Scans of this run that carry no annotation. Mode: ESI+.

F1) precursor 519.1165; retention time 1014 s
165.054 12
166.056 8
173.019 44
187.036 100
188.038 23
205.049 15
337.064 22
338.067 7
355.073 8
517.361 8

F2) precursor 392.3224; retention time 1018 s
157.083 90
172.113 100
172.136 59
173.119 53
203.904 54
267.194 52
358.707 54
388.309 64
390.182 68
390.256 52

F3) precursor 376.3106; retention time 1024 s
125.130 83
145.097 64
171.121 95
189.164 65
253.198 83
255.212 100
297.266 65
309.202 74
313.858 73
336.158 84

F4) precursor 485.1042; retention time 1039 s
166.093 4
357.360 3
395.869 3
428.698 3
457.519 3
482.288 7
482.789 6
483.306 6
483.368 4
485.110 100

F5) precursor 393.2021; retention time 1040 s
62.044 50
149.018 100
165.163 60
234.019 66
259.928 56
299.237 51
317.277 54
350.254 71
358.395 54
390.257 62

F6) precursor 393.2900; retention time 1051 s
86.920 60
133.085 59
149.019 100
167.033 56
186.132 60
201.160 57
212.027 59
281.165 87
315.146 67
329.242 57

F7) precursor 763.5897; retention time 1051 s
184.066 4
281.174 5
393.295 100
394.299 34
395.171 4
395.299 6
498.387 8
499.378 11
760.598 28
761.601 12

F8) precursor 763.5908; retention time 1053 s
236.150 5
281.175 4
393.297 100
394.304 27
395.300 6
498.370 11
500.387 7
760.596 10
761.621 10
763.582 5

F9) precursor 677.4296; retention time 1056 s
136.064 68
137.066 50
173.078 100
226.944 50
247.035 49
305.243 57
311.251 78
379.209 49
394.306 97
395.298 52

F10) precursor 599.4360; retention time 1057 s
51.978 76
161.207 81
226.955 100
307.892 76
442.124 79
454.701 86
529.456 95
579.483 81
596.385 79
596.870 81

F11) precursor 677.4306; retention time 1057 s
173.070 31
181.043 35
184.066 31
269.958 30
311.253 54
393.293 100
419.276 39
508.384 34
617.052 34
643.427 31

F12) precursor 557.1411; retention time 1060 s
105.070 83
224.061 83
255.231 81
313.843 81
393.274 91
513.303 83
554.029 83
554.379 91
554.427 97
555.353 100

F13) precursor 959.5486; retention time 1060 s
176.992 39
220.952 42
359.054 38
393.294 50
588.528 66
589.569 40
681.357 100
682.352 69
688.375 41
936.487 40

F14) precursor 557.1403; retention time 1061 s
138.100 51
190.117 72
215.137 49
226.949 49
287.189 47
303.119 49
407.255 55
495.345 73
498.292 58
555.333 100

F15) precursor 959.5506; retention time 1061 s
205.072 15
391.174 17
467.311 16
471.320 16
517.272 19
681.344 100
682.343 42
797.512 26
798.540 15
956.720 16

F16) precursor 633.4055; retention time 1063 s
122.107 7
165.093 7
166.079 7
226.950 13
227.161 9
271.021 8
430.916 13
631.122 11
631.425 14
633.413 100

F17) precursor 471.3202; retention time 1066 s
173.130 39
229.122 41
241.981 47
265.964 54
336.928 39
403.148 47
411.136 39
415.285 38
433.352 44
469.338 100

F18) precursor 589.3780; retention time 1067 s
165.027 94
184.890 71
239.091 77
289.190 63
313.271 100
335.252 61
373.260 70
573.479 69
586.422 64
587.387 76

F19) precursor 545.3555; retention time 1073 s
133.082 57
188.100 52
260.778 49
338.999 47
368.201 49
381.339 51
511.312 54
523.990 100
536.370 51
543.401 53

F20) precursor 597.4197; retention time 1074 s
226.952 100
230.164 69
240.107 66
328.329 76
409.381 76
435.382 66
555.866 78
566.484 70
572.383 64
573.331 64

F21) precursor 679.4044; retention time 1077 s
415.100 44
509.681 46
535.467 56
535.506 50
536.485 48
608.876 44
676.482 55
676.545 55
677.410 100
677.430 76

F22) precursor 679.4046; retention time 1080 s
146.111 54
226.958 72
269.248 48
349.896 54
535.485 100
536.527 46
542.194 54
623.286 42
676.507 54
677.448 63

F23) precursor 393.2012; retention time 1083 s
123.112 42
125.133 100
139.136 44
157.102 57
217.890 39
253.193 79
307.237 38
311.233 67
377.315 57
391.234 43

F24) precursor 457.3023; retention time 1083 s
108.089 17
134.109 16
189.164 24
315.232 100
316.236 24
333.248 32
391.237 17
412.842 18
439.371 17
455.317 67

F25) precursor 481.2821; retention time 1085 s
321.324 39
355.228 61
356.227 52
421.364 28
441.312 29
461.425 51
462.431 35
463.423 25
479.348 31
479.440 100

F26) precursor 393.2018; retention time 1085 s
158.111 41
199.116 50
211.160 44
252.154 42
278.208 44
298.297 40
320.251 42
322.956 43
366.039 42
377.321 100

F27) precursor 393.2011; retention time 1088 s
158.966 98
164.011 89
173.075 86
194.895 89
196.111 86
249.157 86
251.175 91
311.219 96
376.806 95
391.184 100

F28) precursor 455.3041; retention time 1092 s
173.128 7
188.166 7
241.804 7
269.215 8
315.149 7
315.229 12
423.274 7
439.349 13
453.271 8
455.311 100

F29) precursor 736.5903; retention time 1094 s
217.103 21
236.146 22
326.212 19
474.376 100
475.373 31
498.373 25
499.377 16
500.388 16
599.499 16
734.601 22

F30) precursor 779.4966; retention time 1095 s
158.961 14
184.073 100
219.211 15
335.316 14
553.121 14
695.524 15
747.490 13
775.540 25
777.527 14
777.576 21

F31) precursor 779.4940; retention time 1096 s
184.073 100
184.888 24
243.211 24
498.172 23
508.942 24
696.516 22
760.634 26
775.540 29
776.540 37
777.551 27

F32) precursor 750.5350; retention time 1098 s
184.079 94
301.203 69
318.164 69
326.899 84
370.765 67
525.397 79
589.508 70
638.071 70
712.378 81
748.496 100

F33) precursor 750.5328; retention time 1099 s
62.905 48
217.102 100
226.956 70
406.058 48
558.503 44
599.210 42
658.161 45
747.540 48
748.564 42
748.598 65

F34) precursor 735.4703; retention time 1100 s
158.900 37
226.954 49
236.149 47
238.160 36
339.036 42
389.899 42
474.379 100
498.384 41
551.330 38
731.921 36

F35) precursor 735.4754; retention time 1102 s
226.952 13
236.148 31
457.372 14
474.381 40
475.380 23
498.375 41
499.369 25
500.383 17
700.966 12
735.485 100

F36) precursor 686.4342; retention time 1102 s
174.949 80
243.013 70
262.814 67
333.282 76
373.087 84
464.322 70
547.477 100
650.417 71
650.900 76
683.426 97

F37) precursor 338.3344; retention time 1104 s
97.104 52
123.119 54
136.884 44
139.111 37
177.163 47
184.165 35
302.290 60
304.316 34
321.313 100
322.312 48

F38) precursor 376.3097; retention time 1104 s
129.074 85
133.101 76
145.098 73
152.970 100
170.019 93
173.080 71
294.818 86
306.009 90
336.100 86
373.244 75

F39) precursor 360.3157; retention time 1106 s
158.969 100
219.143 47
226.950 93
233.806 50
261.149 54
282.333 57
332.796 80
336.130 53
358.155 47

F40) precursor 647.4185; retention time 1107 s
158.976 71
197.972 84
308.990 49
372.169 52
418.254 49
479.497 49
543.763 57
644.595 70
645.373 52
645.445 100

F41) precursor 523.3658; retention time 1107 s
177.115 97
199.150 91
250.189 81
252.072 79
269.304 81
376.318 86
392.112 81
462.334 84
463.359 100
490.962 88

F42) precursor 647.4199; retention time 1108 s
133.085 68
181.048 86
192.980 70
307.188 69
351.261 77
362.923 100
503.576 67
589.473 68
626.472 64
645.462 82

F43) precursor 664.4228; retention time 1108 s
158.976 13
166.095 10
177.110 10
223.142 11
326.238 10
329.242 19
360.328 10
421.370 11
662.422 17
664.432 100

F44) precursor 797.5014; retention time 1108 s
129.983 60
156.058 65
184.071 99
236.998 56
331.932 56
357.145 75
376.325 55
456.317 72
519.290 95
520.294 100

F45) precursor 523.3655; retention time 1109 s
170.012 52
261.136 71
405.297 52
449.453 53
456.315 71
464.356 55
484.290 54
505.471 53
520.400 62
521.362 100

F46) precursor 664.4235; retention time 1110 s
111.039 65
161.131 56
325.274 79
326.878 61
327.224 100
405.237 78
541.338 60
593.349 66
596.967 58
662.473 74

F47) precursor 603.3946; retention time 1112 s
158.966 100
173.078 85
265.103 42
265.968 81
301.140 41
401.935 66
533.001 44
585.530 49
585.857 54
601.472 44

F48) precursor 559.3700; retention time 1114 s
140.109 67
216.923 74
221.082 68
237.002 74
414.349 73
448.414 83
455.106 67
501.405 76
544.485 70
557.451 100

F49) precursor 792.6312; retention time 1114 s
315.163 8
345.146 8
421.261 8
455.310 100
456.312 19
457.271 12
457.308 13
535.277 9
778.649 8
786.639 8

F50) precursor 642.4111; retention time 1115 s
265.171 21
301.141 23
360.317 100
361.325 29
409.003 22
575.497 21
632.432 21
639.497 40
640.438 50
640.497 22

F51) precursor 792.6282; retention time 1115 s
347.146 13
388.862 10
395.048 10
401.945 11
455.309 100
456.312 59
523.368 16
588.307 10
656.481 14
775.055 11

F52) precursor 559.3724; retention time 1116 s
158.965 65
278.052 72
399.818 75
479.362 68
514.384 100
514.442 68
548.479 71
552.252 85
557.148 90
557.183 69

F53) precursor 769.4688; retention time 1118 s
55.039 29
158.963 37
226.951 100
307.217 39
360.323 45
430.914 30
491.262 56
519.294 56
520.318 27
634.884 35

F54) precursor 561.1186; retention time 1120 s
403.352 3
412.166 3
479.161 3
519.582 3
523.370 4
528.970 3
559.131 100
559.218 4
559.381 53
559.457 3

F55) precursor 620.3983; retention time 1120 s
173.076 13
195.136 9
339.297 9
340.355 12
465.211 9
617.127 11
617.372 12
617.488 12
618.124 11
620.407 100

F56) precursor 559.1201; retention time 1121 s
217.109 69
258.787 92
354.897 65
367.947 69
489.878 77
524.596 84
556.174 64
556.503 71
556.851 67
557.381 100

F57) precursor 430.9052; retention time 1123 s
139.108 8
158.962 19
216.895 8
226.951 100
311.303 10
330.186 8
365.316 9
428.300 15
429.260 8
429.316 16

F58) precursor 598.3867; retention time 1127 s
158.965 8
203.049 8
264.924 8
408.294 8
529.399 8
566.886 10
595.367 10
595.518 12
596.289 8
598.393 100

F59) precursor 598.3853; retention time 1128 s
217.100 92
226.950 99
290.936 59
339.319 62
356.059 58
358.154 61
362.922 100
430.924 68
461.397 61
596.461 65

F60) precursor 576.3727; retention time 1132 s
173.081 74
221.142 58
222.134 69
371.170 73
440.154 68
552.685 57
573.408 67
573.845 62
574.209 100
574.411 76

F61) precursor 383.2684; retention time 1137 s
138.128 69
240.191 74
254.238 79
341.279 93
361.249 78
361.688 76
380.372 79
380.757 100
380.842 90
381.284 72

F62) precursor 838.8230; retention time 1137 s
173.076 12
217.106 18
221.181 19
226.951 100
227.960 12
362.925 16
409.310 14
430.916 23
437.184 14
566.891 22

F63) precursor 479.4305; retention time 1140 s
221.176 15
222.178 18
236.158 19
250.176 29
321.324 17
355.257 15
421.361 24
461.424 64
462.423 22
479.437 100

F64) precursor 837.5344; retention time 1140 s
173.076 27
226.951 17
250.171 20
362.296 17
408.305 39
453.263 17
455.272 22
455.308 18
456.312 19
837.543 100

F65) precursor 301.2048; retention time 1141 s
52.078 41
110.057 44
133.087 58
140.111 44
236.846 48
240.240 50
244.006 40
250.991 41
283.170 100
299.159 41

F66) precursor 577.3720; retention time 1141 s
90.985 11
150.135 11
173.078 19
227.149 12
301.208 15
302.197 10
427.251 12
467.322 11
557.458 12
577.380 100

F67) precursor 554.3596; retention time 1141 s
173.076 49
301.211 100
302.210 23
414.297 14
448.502 15
465.337 16
510.391 28
528.418 31
551.381 19
552.363 15

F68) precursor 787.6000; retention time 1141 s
133.843 7
184.072 12
250.175 13
275.204 8
301.210 100
302.211 21
359.269 7
409.981 10
441.290 9
784.577 8

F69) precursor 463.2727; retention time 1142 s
350.219 9
354.922 7
355.220 14
393.207 10
394.210 10
430.276 8
460.280 7
461.326 7
461.352 14
463.279 100

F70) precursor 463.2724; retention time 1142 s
337.279 73
348.245 70
355.216 91
366.694 64
393.207 71
394.214 79
423.270 100
430.764 69
443.321 66
447.408 64

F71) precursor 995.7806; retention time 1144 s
265.959 13
409.387 14
430.917 14
449.372 34
451.315 16
467.385 14
509.392 100
510.402 35
527.409 61
528.411 17

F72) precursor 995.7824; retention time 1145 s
301.217 14
449.374 38
450.373 22
467.380 19
468.386 20
509.396 100
509.691 11
510.404 37
527.408 44
528.403 15

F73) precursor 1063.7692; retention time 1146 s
226.955 5
362.935 8
509.393 6
577.384 100
577.494 8
578.388 28
579.847 5
583.900 6
1060.776 6
1063.782 13

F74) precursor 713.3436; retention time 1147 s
45.049 8
158.964 28
162.016 7
226.951 100
227.949 11
321.239 8
577.400 7
694.621 7
710.157 8
710.569 7

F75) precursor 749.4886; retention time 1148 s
102.041 55
129.988 100
185.812 50
265.143 49
265.963 71
317.256 56
683.514 61
745.609 50
745.722 74
746.570 50

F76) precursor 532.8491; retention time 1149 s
177.109 49
252.837 51
255.913 50
315.160 50
430.376 50
492.344 52
513.823 53
529.363 56
530.368 52
532.855 100

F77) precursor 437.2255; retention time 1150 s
189.130 76
217.099 67
317.971 87
321.318 100
371.173 83
382.358 89
383.313 78
435.251 68
435.336 68
435.367 87

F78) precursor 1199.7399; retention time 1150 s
226.951 100
362.931 11
430.921 11
467.391 12
566.897 11
709.359 9
713.354 43
714.358 24
917.306 13
918.327 9

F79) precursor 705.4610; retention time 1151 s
136.061 9
204.152 10
217.105 21
226.955 10
427.091 10
661.566 10
701.541 17
703.484 12
703.581 19
705.470 100

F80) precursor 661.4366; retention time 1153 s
107.968 59
175.955 50
217.107 100
318.157 44
372.154 88
375.247 46
439.212 53
594.384 50
597.502 47
628.420 56

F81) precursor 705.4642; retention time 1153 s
69.045 43
137.057 47
158.963 73
187.868 44
217.107 100
226.954 72
294.945 53
430.914 61
455.320 45
702.517 81

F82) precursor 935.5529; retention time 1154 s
445.277 53
447.090 49
449.295 49
451.323 100
452.323 45
455.314 50
657.362 46
774.493 43
932.563 45
933.530 51

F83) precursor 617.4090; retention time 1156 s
129.988 61
173.076 100
217.106 97
310.307 39
465.344 41
529.113 40
612.294 47
615.434 74
615.506 73
615.572 46

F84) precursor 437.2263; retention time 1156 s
101.040 38
221.151 37
264.194 37
297.130 39
321.335 40
331.192 41
341.147 48
347.169 37
357.362 74
435.340 100

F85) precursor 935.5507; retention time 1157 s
146.121 44
217.104 55
226.954 71
455.311 49
469.297 36
657.346 100
658.349 43
681.342 85
773.511 62
932.204 38

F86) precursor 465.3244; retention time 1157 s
135.114 30
137.134 21
191.179 80
217.196 35
231.208 29
242.300 21
409.385 100
445.270 32
463.280 66
463.307 49

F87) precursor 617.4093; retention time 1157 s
129.990 29
173.079 100
217.102 46
419.333 19
465.327 21
466.333 22
530.267 22
614.595 21
615.453 28
615.492 37

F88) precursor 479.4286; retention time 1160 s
209.796 20
225.139 19
321.328 24
421.358 71
441.299 54
442.305 25
461.428 100
462.429 83
463.432 23
476.274 20

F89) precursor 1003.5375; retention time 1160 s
226.950 21
264.926 10
441.297 14
465.337 24
482.366 10
513.297 10
657.351 18
935.572 100
936.579 35
937.587 14

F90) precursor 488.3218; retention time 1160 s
129.981 22
173.075 24
216.919 22
380.219 23
418.996 23
429.387 23
440.315 30
485.344 100
486.269 25
486.347 67

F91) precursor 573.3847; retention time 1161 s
129.983 69
163.044 73
173.085 69
431.774 67
437.350 84
480.435 100
527.407 79
528.408 71
570.454 74
571.503 83

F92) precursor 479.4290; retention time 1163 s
68.064 12
225.140 21
239.007 11
321.327 25
322.337 21
421.352 12
441.298 33
461.426 35
462.426 23
479.436 100

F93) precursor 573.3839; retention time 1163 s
173.075 80
175.122 82
226.949 96
255.123 78
369.198 95
371.155 87
381.665 84
441.290 87
569.867 87
571.363 100

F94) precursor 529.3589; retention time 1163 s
175.109 60
209.118 57
217.098 77
226.955 59
333.183 58
465.346 66
483.348 61
526.289 78
527.387 76
527.427 100

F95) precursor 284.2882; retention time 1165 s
70.899 5
142.151 6
145.964 6
151.106 5
156.084 8
163.045 5
217.103 10
219.059 5
249.756 6
284.292 100

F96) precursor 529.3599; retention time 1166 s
226.952 90
282.954 100
345.168 81
362.948 93
413.280 82
425.306 81
430.895 81
463.444 82
485.984 84
526.308 86

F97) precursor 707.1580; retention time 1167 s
136.061 11
226.953 10
295.279 9
639.486 22
640.497 17
704.512 18
705.193 10
705.477 21
705.528 20
707.168 100

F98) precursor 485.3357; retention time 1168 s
107.085 25
173.082 26
204.120 26
226.951 38
441.288 100
442.296 57
482.284 33
482.778 23
483.299 38
483.352 36

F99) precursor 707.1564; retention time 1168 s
136.061 47
158.968 41
226.029 41
226.951 39
637.482 41
639.492 100
640.499 93
672.955 52
705.179 63
705.481 53

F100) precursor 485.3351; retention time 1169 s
203.192 22
353.117 23
433.413 23
441.298 100
442.296 59
465.279 23
482.474 24
483.274 27
483.331 22
483.371 32

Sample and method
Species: Peltigera hymenina (lichen)
MS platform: maXis
Preparation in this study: Lichen surface scraped with a needle, extracted with organic solvent (50:50 acetonitrile/water), analysed by UHPLC on a C18 column with Maxis Q-TOF, positive ESI, data-dependent MS/MS.
Method: UHPLC C18, Maxis Q-TOF, positive ESI
Material: lichen surface scrape
Extract: 50:50 acetonitrile/water
Dataset: Peltigera sp Lichen Average Surface Scrape
Accession: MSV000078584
